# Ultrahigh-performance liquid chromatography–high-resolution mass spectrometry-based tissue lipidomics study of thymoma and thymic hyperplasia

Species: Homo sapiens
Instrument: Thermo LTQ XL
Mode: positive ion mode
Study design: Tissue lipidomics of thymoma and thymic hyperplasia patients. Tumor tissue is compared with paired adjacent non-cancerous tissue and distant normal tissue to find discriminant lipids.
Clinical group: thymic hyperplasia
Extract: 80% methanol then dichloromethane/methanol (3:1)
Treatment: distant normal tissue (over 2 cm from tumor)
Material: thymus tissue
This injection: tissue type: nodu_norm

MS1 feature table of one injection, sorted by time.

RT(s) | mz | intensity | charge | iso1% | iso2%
856 | 708.612 | 4.3e3 | 1 | 52 | -
856 | 355.368 | 3.4e3 | - | - | -
856 | 181.101 | 3.3e3 | - | - | -
856 | 384.298 | 3.0e3 | - | - | -
856 | 136.061 | 2.8e3 | - | - | -
857 | 429.342 | 5.9e3 | - | - | -
857 | 787.709 | 3.4e3 | - | - | -
857 | 902.698 | 3.3e3 | - | - | -
857 | 430.396 | 3.0e3 | - | - | -
857 | 744.588 | 2.6e3 | - | - | -
858 | 429.420 | 1.3e4 | - | - | -
858 | 151.035 | 6.3e3 | - | - | -
858 | 383.399 | 4.9e3 | - | - | -
858 | 706.597 | 4.1e3 | - | - | -
858 | 936.750 | 3.5e3 | - | - | -
858 | 232.050 | 3.3e3 | - | - | -
858 | 753.641 | 3.2e3 | - | - | -
859 | 784.665 | 2.1e4 | 1 | 38 | -
859 | 593.595 | 8.7e3 | 1 | 40 | -
859 | 144.102 | 8.0e3 | - | - | -
859 | 385.340 | 7.0e3 | - | - | -
859 | 592.601 | 4.4e3 | - | - | -
859 | 157.133 | 4.4e3 | - | - | -
859 | 966.023 | 3.7e3 | - | - | -
859 | 553.601 | 3.5e3 | - | - | -
859 | 835.665 | 3.4e3 | - | - | -
859 | 190.106 | 2.9e3 | - | - | -
859 | 806.646 | 2.9e3 | - | - | -
860 | 815.699 | 1.6e4 | 1 | 52 | -
860 | 384.367 | 8.7e3 | - | - | -
860 | 200.145 | 6.3e3 | - | - | -
860 | 638.654 | 6.2e3 | 1 | 59 | -
860 | 429.425 | 5.3e3 | - | - | -
860 | 432.413 | 2.7e3 | - | - | -
861 | 778.653 | 4.6e3 | 1 | 37 | -
861 | 431.383 | 2.8e3 | - | - | -
862 | 815.712 | 6.4e3 | - | - | -
862 | 429.383 | 5.3e3 | - | - | -
862 | 339.329 | 4.4e3 | - | - | -
862 | 330.264 | 3.7e3 | - | - | -
862 | 453.387 | 2.7e3 | - | - | -
863 | 647.619 | 5.7e3 | - | - | -
863 | 151.061 | 3.2e3 | - | - | -
863 | 146.081 | 2.7e3 | - | - | -
864 | 111.055 | 3.0e3 | - | - | -
864 | 788.627 | 2.7e3 | - | - | -
864 | 780.646 | 2.5e3 | - | - | -
865 | 789.684 | 2.2e4 | 1 | 40 | 15
865 | 384.335 | 1.8e4 | - | - | -
865 | 338.327 | 9.0e3 | - | - | -
865 | 791.561 | 2.7e3 | - | - | -
865 | 161.107 | 2.7e3 | - | - | -
866 | 494.564 | 5.3e3 | - | - | -
866 | 860.269 | 4.1e3 | - | - | -
866 | 314.269 | 2.6e3 | - | - | -
867 | 800.615 | 2.7e3 | - | - | -
867 | 737.545 | 2.6e3 | - | - | -
867 | 723.661 | 2.5e3 | - | - | -
868 | 429.396 | 2.1e4 | - | - | -
868 | 730.583 | 6.3e3 | - | - | -
868 | 828.701 | 4.2e3 | - | - | -
868 | 384.388 | 2.9e3 | - | - | -
868 | 436.349 | 2.9e3 | - | - | -
868 | 458.402 | 2.6e3 | - | - | -
869 | 608.596 | 1.0e4 | 1 | 28 | -
869 | 430.421 | 3.8e3 | - | - | -
869 | 768.668 | 3.2e3 | - | - | -
869 | 129.102 | 2.9e3 | - | - | -
870 | 237.112 | 4.6e3 | - | - | -
870 | 740.638 | 4.0e3 | 1 | 53 | -
870 | 487.039 | 2.9e3 | - | - | -
870 | 833.707 | 2.8e3 | - | - | -
871 | 384.337 | 2.2e4 | - | - | -
871 | 522.595 | 1.1e4 | - | - | -
871 | 429.371 | 7.3e3 | - | - | -
871 | 430.397 | 5.2e3 | - | - | -
871 | 385.363 | 4.9e3 | - | - | -
871 | 274.018 | 4.2e3 | - | - | -
871 | 229.199 | 3.7e3 | - | - | -
871 | 823.663 | 3.6e3 | 1 | 62 | -
871 | 408.335 | 3.0e3 | - | - | -
871 | 871.646 | 2.7e3 | - | - | -
872 | 134.987 | 7.9e3 | - | - | -
872 | 726.623 | 3.9e3 | - | - | -
872 | 684.202 | 3.3e3 | - | - | -
872 | 300.202 | 3.1e3 | - | - | -
872 | 471.451 | 3.1e3 | - | - | -
872 | 432.414 | 2.8e3 | - | - | -
872 | 211.093 | 2.7e3 | - | - | -
873 | 878.698 | 1.4e4 | 1 | 47 | 19
873 | 198.280 | 1.1e4 | - | - | -
873 | 766.654 | 8.8e3 | 1 | 59 | -
873 | 152.071 | 5.2e3 | - | - | -
873 | 679.669 | 5.1e3 | - | - | -
873 | 209.096 | 3.2e3 | - | - | -
873 | 754.618 | 3.0e3 | - | - | -
873 | 312.362 | 3.0e3 | - | - | -
873 | 537.534 | 2.9e3 | - | - | -
873 | 618.271 | 2.9e3 | - | - | -
873 | 776.650 | 2.8e3 | - | - | -
873 | 393.289 | 2.7e3 | - | - | -
874 | 200.144 | 7.9e3 | - | - | -
874 | 312.017 | 4.8e3 | - | - | -
874 | 523.599 | 4.5e3 | - | - | -
874 | 279.094 | 4.3e3 | - | - | -
874 | 386.359 | 4.2e3 | - | - | -
874 | 139.050 | 4.0e3 | - | - | -
874 | 455.419 | 3.0e3 | - | - | -
875 | 205.075 | 1.7e4 | - | - | -
875 | 827.697 | 6.7e3 | - | - | -
875 | 792.669 | 6.6e3 | - | - | -
875 | 736.550 | 3.9e3 | - | - | -
876 | 1046.792 | 6.7e3 | 1 | 74 | -
876 | 852.682 | 5.1e3 | - | - | -
876 | 781.636 | 4.2e3 | - | - | -
876 | 384.309 | 3.7e3 | - | - | -
876 | 163.133 | 3.7e3 | - | - | -
876 | 780.644 | 3.5e3 | - | - | -
876 | 384.390 | 3.2e3 | - | - | -
876 | 722.626 | 3.0e3 | - | - | -
876 | 834.636 | 2.9e3 | - | - | -
877 | 640.586 | 2.3e4 | 1 | 41 | -
877 | 668.617 | 6.9e3 | 1 | 42 | -
877 | 666.601 | 4.8e3 | 1 | 57 | -
877 | 645.541 | 4.1e3 | - | - | -
877 | 181.102 | 3.2e3 | - | - | -
877 | 643.605 | 2.9e3 | - | - | -
877 | 949.786 | 2.9e3 | - | - | -
877 | 152.947 | 2.6e3 | - | - | -
878 | 157.134 | 6.8e3 | - | - | -
878 | 429.386 | 5.7e3 | - | - | -
878 | 820.700 | 4.6e3 | - | - | -
878 | 426.321 | 2.8e3 | - | - | -
879 | 758.605 | 1.8e4 | 1 | 35 | -
879 | 522.560 | 7.2e3 | 1 | 44 | -
879 | 635.643 | 5.0e3 | - | - | -
879 | 362.326 | 2.7e3 | - | - | -
880 | 677.690 | 7.1e3 | 1 | 37 | -
880 | 619.533 | 4.3e3 | - | - | -
880 | 635.499 | 4.1e3 | - | - | -
880 | 620.529 | 3.6e3 | - | - | -
880 | 853.684 | 3.6e3 | - | - | -
880 | 334.112 | 3.6e3 | - | - | -
880 | 344.227 | 2.6e3 | - | - | -
881 | 798.680 | 8.2e3 | 1 | 62 | -
881 | 660.639 | 5.6e3 | - | - | -
881 | 138.091 | 5.4e3 | - | - | -
881 | 429.424 | 5.0e3 | - | - | -
881 | 1137.802 | 3.7e3 | - | - | -
881 | 128.070 | 3.7e3 | - | - | -
881 | 550.626 | 3.5e3 | - | - | -
882 | 651.675 | 3.0e4 | 1 | 45 | -
882 | 251.144 | 2.0e4 | - | - | -
882 | 614.570 | 1.3e4 | 1 | 39 | -
882 | 338.330 | 8.8e3 | - | - | -
882 | 780.632 | 8.1e3 | - | - | -
882 | 339.333 | 6.2e3 | - | - | -
882 | 628.599 | 5.7e3 | - | - | -
882 | 580.601 | 4.9e3 | 1 | 60 | -
882 | 989.957 | 4.3e3 | 1 | 79 | -
882 | 793.674 | 4.0e3 | - | - | -
882 | 996.306 | 3.5e3 | - | - | -
882 | 328.285 | 2.8e3 | - | - | -
882 | 430.371 | 2.8e3 | - | - | -
882 | 701.407 | 2.6e3 | - | - | -
882 | 174.055 | 2.5e3 | - | - | -
882 | 274.257 | 2.5e3 | - | - | -
883 | 238.095 | 1.1e4 | - | - | -
883 | 854.699 | 6.0e3 | 1 | 74 | -
883 | 764.572 | 6.0e3 | - | - | -
883 | 191.086 | 5.4e3 | - | - | -
883 | 657.583 | 5.1e3 | - | - | -
883 | 178.037 | 4.6e3 | - | - | -
883 | 931.777 | 3.3e3 | - | - | -
883 | 610.625 | 2.7e3 | - | - | -
884 | 223.149 | 1.2e4 | - | - | -
884 | 928.759 | 4.0e3 | - | - | -
884 | 810.637 | 3.3e3 | - | - | -
884 | 425.373 | 2.7e3 | - | - | -
885 | 738.622 | 6.8e3 | - | - | -
885 | 790.557 | 5.1e3 | - | - | -
885 | 114.055 | 2.9e3 | - | - | -
886 | 663.452 | 1.2e4 | 1 | 67 | -
887 | 287.074 | 7.7e3 | - | - | -
887 | 151.035 | 5.8e3 | - | - | -
887 | 273.494 | 4.8e3 | - | - | -
887 | 803.701 | 4.8e3 | 1 | 71 | -
887 | 784.619 | 4.2e3 | - | - | -
888 | 384.337 | 2.3e4 | - | - | -
888 | 841.713 | 1.2e4 | 1 | 59 | -
888 | 198.277 | 1.1e4 | - | - | -
888 | 227.164 | 9.8e3 | - | - | -
888 | 786.598 | 5.1e3 | 1 | 65 | -
888 | 902.742 | 4.9e3 | - | - | -
888 | 946.769 | 4.3e3 | - | - | -
888 | 997.307 | 4.2e3 | - | - | -
888 | 753.642 | 3.9e3 | - | - | -
888 | 721.643 | 3.8e3 | - | - | -
888 | 844.677 | 2.9e3 | - | - | -
888 | 117.146 | 2.6e3 | - | - | -
